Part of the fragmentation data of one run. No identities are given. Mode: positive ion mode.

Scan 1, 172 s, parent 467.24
108.05:9 143.04:8 175.08:8 201.13:10 212.09:9 243.13:8 325.22:8 336.20:10 343.08:9 343.89:11 357.21:9 357.71:10 359.66:11 362.17:9 389.23:8 390.22:8 391.56:8 391.93:9 397.15:8 400.69:8 408.76:8 409.22:9 418.58:9 424.13:8 430.21:9 432.98:9 435.88:9 436.00:10 438.23:9 440.94:8 443.17:8 448.11:10 458.76:9 460.20:10 465.13:11 467.25:100

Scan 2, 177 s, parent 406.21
124.08:8 140.07:7 144.58:7 152.07:7 155.10:7 159.08:8 177.12:15 181.06:7 187.11:7 197.13:7 215.16:8 221.64:8 237.11:7 241.15:7 258.11:7 264.25:7 273.10:7 295.13:7 305.11:7 307.05:10 313.56:7 338.64:8 341.24:7 341.96:7 343.67:8 347.15:7 350.68:9 354.22:9 358.52:8 364.10:7 385.88:10 393.41:7 395.22:7 404.16:8 404.19:10 406.22:100

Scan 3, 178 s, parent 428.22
102.07:7 133.08:7 176.10:7 177.12:8 178.13:9 184.15:8 186.13:7 194.12:7 221.13:8 221.64:7 240.11:7 243.15:8 244.17:8 249.07:8 258.07:7 260.11:7 266.05:9 282.03:8 283.17:8 292.15:8 298.83:9 303.07:8 315.09:8 335.19:9 380.20:7 385.15:8 394.65:7 397.19:7 404.18:11 417.23:13 417.75:8 421.13:9 425.73:15 428.23:100 428.31:9 428.55:9

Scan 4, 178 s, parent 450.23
133.09:10 165.60:13 177.61:9 194.11:11 199.12:13 201.12:9 214.15:12 217.09:9 221.64:10 232.13:10 235.03:10 237.13:9 261.16:9 263.14:12 265.16:10 267.52:10 270.06:10 279.14:15 335.11:11 343.67:10 349.21:13 355.18:9 388.96:11 391.13:10 398.66:11 403.93:10 405.52:10 419.20:9 423.92:11 429.24:18 439.25:11 439.76:10 441.74:9 443.99:9 447.23:10 450.24:100

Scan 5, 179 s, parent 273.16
80.22:3 112.99:4 125.10:4 128.06:3 141.13:3 143.09:4 143.11:5 151.05:5 161.14:4 167.05:5 172.14:4 173.00:4 181.92:4 185.94:4 186.93:3 204.09:4 212.98:3 213.05:5 214.01:4 215.47:4 216.05:5 229.00:3 229.12:3 231.05:4 234.07:5 234.95:3 237.53:3 244.06:3 251.06:3 253.22:3 254.62:5 260.87:3 265.13:4 271.15:13 273.17:100

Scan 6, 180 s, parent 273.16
111.12:3 116.02:3 125.81:4 128.95:5 129.10:3 131.08:4 144.00:5 158.97:3 168.14:5 174.99:3 177.13:5 179.16:4 183.91:4 186.02:4 187.12:5 195.58:5 202.97:5 207.02:4 207.11:3 211.08:3 223.20:4 225.75:4 229.10:3 233.55:4 234.96:3 252.46:4 253.20:4 257.19:4 271.15:40 272.98:4 273.08:3 273.17:100 273.30:4

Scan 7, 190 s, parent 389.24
62.54:7 135.06:10 136.95:8 167.04:9 168.02:9 189.13:7 190.02:9 204.10:8 216.51:8 219.15:7 231.00:8 233.08:9 235.30:8 245.02:8 250.12:7 279.11:7 280.03:11 284.24:9 285.09:9 331.21:8 342.14:10 344.14:8 346.03:11 346.91:9 349.87:8 353.24:8 356.88:8 359.67:9 362.38:8 364.10:8 364.13:7 365.89:8 371.13:8 389.19:9 389.25:100 389.33:8

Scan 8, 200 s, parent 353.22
77.51:6 95.09:7 123.12:6 152.03:8 160.08:7 183.10:6 184.07:6 186.92:6 207.09:6 225.16:7 242.12:6 255.15:7 262.92:6 266.17:6 266.20:6 267.13:9 274.02:6 288.22:6 311.14:6 312.59:6 314.02:6 314.87:7 318.02:6 321.09:6 323.23:7 326.19:6 330.95:9 333.00:6 333.17:6 351.06:6 351.21:8 351.24:8 353.16:6 353.23:100

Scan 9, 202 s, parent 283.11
46.93:3 84.00:3 111.08:4 111.41:3 124.65:3 135.11:3 138.53:4 139.00:6 146.93:4 149.13:3 153.12:6 162.14:3 163.10:3 167.01:3 172.06:3 180.93:3 181.92:5 184.18:4 185.10:6 191.10:5 203.10:4 206.20:3 211.06:39 212.06:6 217.02:3 219.07:3 222.07:3 239.17:3 245.09:3 249.15:3 253.65:5 261.17:4 267.16:3 281.17:5 283.12:100 283.19:5

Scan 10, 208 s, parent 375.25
97.21:7 167.13:8 220.18:6 234.14:6 261.01:6 265.18:7 279.20:7 297.98:7 301.22:7 308.23:8 309.60:9 313.17:7 313.87:7 316.16:7 340.02:7 372.37:8 375.18:12 375.22:15 375.26:100

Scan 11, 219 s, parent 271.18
111.12:8 127.12:8 153.10:7 155.11:5 155.78:7 161.98:6 163.11:7 172.14:8 174.94:6 182.91:7 205.19:6 215.13:6 222.00:6 234.56:6 237.33:8 238.11:8 238.23:6 240.23:7 240.97:6 241.23:6 250.23:7 251.17:6 269.17:6 269.21:7 269.24:6 271.14:6 271.19:100 271.28:12

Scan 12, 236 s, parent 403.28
169.12:10 201.19:7 255.14:8 257.85:9 260.09:8 277.82:9 289.94:8 291.13:7 293.59:9 326.90:8 358.13:8 359.86:11 365.14:7 374.17:9 380.95:8 401.08:7 403.19:13 403.29:100

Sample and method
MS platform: maXis
Study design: Coral and turf algae samples analysed by mass spectrometry and deposited in GNPS.
This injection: method: injection volume 10 uL
Study: Coral Turf Algae Samples
